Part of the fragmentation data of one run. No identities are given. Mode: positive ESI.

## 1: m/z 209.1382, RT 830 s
115.0567;999
114.0857;425
153.1221;289
98.0584;281
97.0577;244
121.0871;231
108.0544;210
103.0833;206
113.0423;206
117.0582;202
123.0692;202
133.0902;202
95.0627;198
124.1180;190
193.0602;186
109.0565;178
140.0575;169
107.0548;165
181.1393;165
122.0760;161
172.0736;161
169.0844;153

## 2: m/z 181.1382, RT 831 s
121.0616;999
115.0541;474
107.0517;288
120.0692;269
103.0393;256
121.9989;256
94.9826;243
94.0637;237
136.0697;237
111.0000;230
96.0481;205
123.0127;199
118.0524;186
93.0542;147
122.1552;128
125.0608;122

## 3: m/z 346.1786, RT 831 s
120.0450;999
181.1390;468
124.1134;240
153.1456;192
209.1238;177
136.1107;140
293.2098;120
346.1786;120
97.0712;95
130.0671;92
110.0926;82
113.0780;77
328.1650;74
327.2042;67
344.2385;67
125.0613;65
114.0895;59
135.1200;56
138.0553;56
105.0676;54
155.0726;50
326.1442;48

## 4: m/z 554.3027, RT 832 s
552.2580;999
311.2212;886
552.3683;803
357.1830;767
537.2969;660
551.3705;553
419.1572;547
309.1291;518
296.1801;500
380.1474;488
406.1634;470
445.1763;387
536.1820;387
346.1627;380
349.2027;375
283.2415;369
393.0928;357
493.2666;345
436.2077;339
525.1071;333
536.2980;333
353.0822;327

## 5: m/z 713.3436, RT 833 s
368.1597;999
369.2142;485
287.1719;279
463.2309;129
576.3071;116
288.1785;105
370.2287;74
98.0952;58
370.1370;55
442.1285;47
367.1923;46
425.2796;44

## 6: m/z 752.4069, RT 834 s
407.2773;999
346.1795;802
435.2169;330
389.2852;227
347.2081;223
408.2809;217
405.1538;178
750.3335;160
347.0977;157
313.2243;150
295.1488;144
734.4664;130
371.2570;128
388.2650;122
341.2444;116
385.2176;116
367.2480;115
406.1230;115
406.3001;112
352.2672;111
372.2618;111
491.2356;108

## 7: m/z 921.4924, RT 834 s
577.3240;999
578.3281;965
576.3240;756
416.2416;202
579.3278;159
417.2472;130
269.1282;90
314.1763;89
359.1910;85
270.1271;82
326.2046;80
274.1848;79
313.1776;72
415.2255;64
273.1135;53
287.2134;48
361.1816;47
418.2635;47
546.3171;42
388.2311;41

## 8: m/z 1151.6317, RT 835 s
576.3248;999
577.3287;311
416.2423;160
578.3253;69
274.1896;61
545.3017;53
473.2484;40

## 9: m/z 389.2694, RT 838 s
353.2524;999
371.2621;713
335.2284;457
354.2551;271
319.2337;268
372.2552;189
301.2119;181
107.0870;146
336.2227;129
317.2198;117
337.2356;99
91.0517;74
295.2242;71
351.2363;69
369.2389;67
373.2001;64
95.0797;61
355.2717;61
119.0795;60
325.2607;60
144.0790;56
356.1734;55

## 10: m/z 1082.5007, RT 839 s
284.1367;999
1082.5038;879
285.1378;179
1064.4935;66
300.1334;63
417.1924;54
287.1206;53
1065.5039;51
444.1883;45
299.1227;43

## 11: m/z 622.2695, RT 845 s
277.0992;999
485.2240;905
259.0866;451
356.1619;350
486.2303;248
278.1024;191
260.0885;166
338.1526;130
271.1205;128
297.1031;115
357.1631;101
284.0986;76
302.1086;71
321.0861;70
298.1068;62
487.2424;55
620.3691;49
256.0966;48
279.1085;45

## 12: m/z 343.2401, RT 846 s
343.2370;999
147.0921;361
105.0661;209
106.0640;161
324.1286;155
326.1273;141
120.0708;131
132.0769;126
287.1151;120
286.1885;117
299.1227;115
309.2255;115
95.0855;112
119.0834;112
291.2187;112
98.9766;110
327.1115;105
270.1161;95
297.1192;95
282.1068;94
274.1288;80
274.2293;79

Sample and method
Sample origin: Micromonospora aurantiaca
Acquired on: micrOTOF-Q II
Preparation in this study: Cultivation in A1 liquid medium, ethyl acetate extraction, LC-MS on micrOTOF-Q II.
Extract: ethyl acetate
Medium: A1 liquid medium
Material: culture extract
Data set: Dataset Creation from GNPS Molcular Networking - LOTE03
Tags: Marine, Bacteria
Repository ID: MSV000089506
